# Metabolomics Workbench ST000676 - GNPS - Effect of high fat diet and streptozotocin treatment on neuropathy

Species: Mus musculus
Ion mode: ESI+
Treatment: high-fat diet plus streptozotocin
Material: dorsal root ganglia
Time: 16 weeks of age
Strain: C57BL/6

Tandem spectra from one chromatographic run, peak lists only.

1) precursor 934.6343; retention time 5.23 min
strong (>30%): 934.6376
medium (5-30%): 527.2975 637.3034 693.3571 731.4096 749.4285 805.4940
weak (<5%): 471.2348 581.2350 675.3434

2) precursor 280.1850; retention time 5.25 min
strong (>30%): 149.0234 150.0266
medium (5-30%): 205.0871 206.0900
weak (<5%): 121.0284

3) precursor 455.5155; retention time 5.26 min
strong (>30%): 368.3879
medium (5-30%): 88.1128 284.2950 414.2672

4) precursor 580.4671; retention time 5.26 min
strong (>30%): 301.1385 302.1442 580.4641
medium (5-30%): 302.1860 302.3210 312.3652

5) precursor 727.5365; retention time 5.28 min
strong (>30%): 727.5436
medium (5-30%): 312.3542 313.3637 313.3786 668.4556
weak (<5%): 335.1273 544.4644 544.4829 629.5981 668.4827

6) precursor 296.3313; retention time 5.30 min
strong (>30%): 149.0232
medium (5-30%): 205.0856 279.1576 296.3307

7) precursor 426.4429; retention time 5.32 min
strong (>30%): 368.3909 370.3653
medium (5-30%): 59.0626 282.3169 296.3225 300.3191 340.3599 408.3737 408.4194 409.4026

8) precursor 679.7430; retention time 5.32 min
strong (>30%): 340.3566
medium (5-30%): 312.3625 368.3882

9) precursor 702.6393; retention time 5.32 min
strong (>30%): 312.3621
medium (5-30%): 184.0731 702.6308

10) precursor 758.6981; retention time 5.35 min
strong (>30%): 312.3628
medium (5-30%): 184.0710 368.3819
weak (<5%): 573.4924 617.4387 617.5095

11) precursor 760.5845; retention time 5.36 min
strong (>30%): 575.5004 760.5782
medium (5-30%): 184.0728

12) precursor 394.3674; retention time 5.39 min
strong (>30%): 394.3661
medium (5-30%): 149.0229 150.0234 151.0300 282.3157 376.3472
weak (<5%): 152.0299 312.3311 312.3495 376.3632

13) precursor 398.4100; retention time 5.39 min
strong (>30%): 59.0638 282.3153 340.3576 356.3509 380.3549 398.4144
medium (5-30%): 338.3765 349.3142 380.4221 381.3510

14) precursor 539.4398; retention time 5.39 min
strong (>30%): 59.0626 539.4479
medium (5-30%): 312.3609 481.4687 522.3981
weak (<5%): 312.3410 313.3746

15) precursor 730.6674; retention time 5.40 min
strong (>30%): 312.3639 340.3905 730.6643
medium (5-30%): 284.3258 339.2954 391.2890 547.4672 589.5587 654.5274
weak (<5%): 184.0703

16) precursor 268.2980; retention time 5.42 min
strong (>30%): 268.2983
medium (5-30%): 143.1525 149.0270 152.1059 193.1451 209.1618 251.1842 251.1947
weak (<5%): 110.0629 177.0558

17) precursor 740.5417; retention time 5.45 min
strong (>30%): 740.5511
medium (5-30%): 88.1142 312.3590 313.2668 350.3428 556.5004 597.4797 597.5001 599.5081 625.5339

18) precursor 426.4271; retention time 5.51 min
strong (>30%): 59.0629 282.3147 368.3553 408.4253 409.4069
medium (5-30%): 312.3361 326.3411 340.3568 373.3702 408.3860

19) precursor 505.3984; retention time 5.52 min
strong (>30%): 505.3909
medium (5-30%): 59.0619
weak (<5%): 384.9816 400.9955

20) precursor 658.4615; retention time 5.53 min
strong (>30%): 301.1397 658.4628
medium (5-30%): 304.2005 380.4187 467.3951 495.4404 495.4628 593.3862
weak (<5%): 133.0889

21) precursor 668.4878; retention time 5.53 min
strong (>30%): 301.1402 390.3369 668.4887
medium (5-30%): 313.3763 314.3669 320.2922 326.3823 354.3731 356.3759 525.4620

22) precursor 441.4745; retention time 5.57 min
strong (>30%): 88.1136 441.4749
medium (5-30%): 354.3731

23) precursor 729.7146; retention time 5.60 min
strong (>30%): 376.3531 549.5429 711.5903
medium (5-30%): 264.2682 265.2708 531.5322 548.5406 729.7184
weak (<5%): 184.0716

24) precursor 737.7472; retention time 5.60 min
strong (>30%): 384.3827 596.4697
medium (5-30%): 354.3718 355.3820 383.4059 678.4791 737.7463
weak (<5%): 282.3121 382.4030 552.4981

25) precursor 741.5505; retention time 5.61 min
strong (>30%): 741.5465
medium (5-30%): 354.3696 388.3577 558.4836 682.4766

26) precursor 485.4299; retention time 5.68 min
strong (>30%): 485.4372
medium (5-30%): 59.0637 132.1369 298.3425
weak (<5%): 426.4298

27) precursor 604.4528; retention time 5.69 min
strong (>30%): 326.3419 326.3751 604.4507
medium (5-30%): 298.3434 548.3718 587.4937
weak (<5%): 74.1000

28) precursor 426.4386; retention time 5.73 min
strong (>30%): 370.3654 426.4323
medium (5-30%): 59.0612 282.3121 298.3449 326.3370 370.3923 409.3764 409.3917 409.4118

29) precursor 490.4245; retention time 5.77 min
strong (>30%): 282.3152 472.4104 490.4239
medium (5-30%): 299.3505 324.3262
weak (<5%): 298.3454

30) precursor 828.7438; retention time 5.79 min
strong (>30%): 298.3461 828.7338
medium (5-30%): 313.2689 551.4991 569.5709 645.4766 748.5869 769.4729
weak (<5%): 731.6165 811.5834
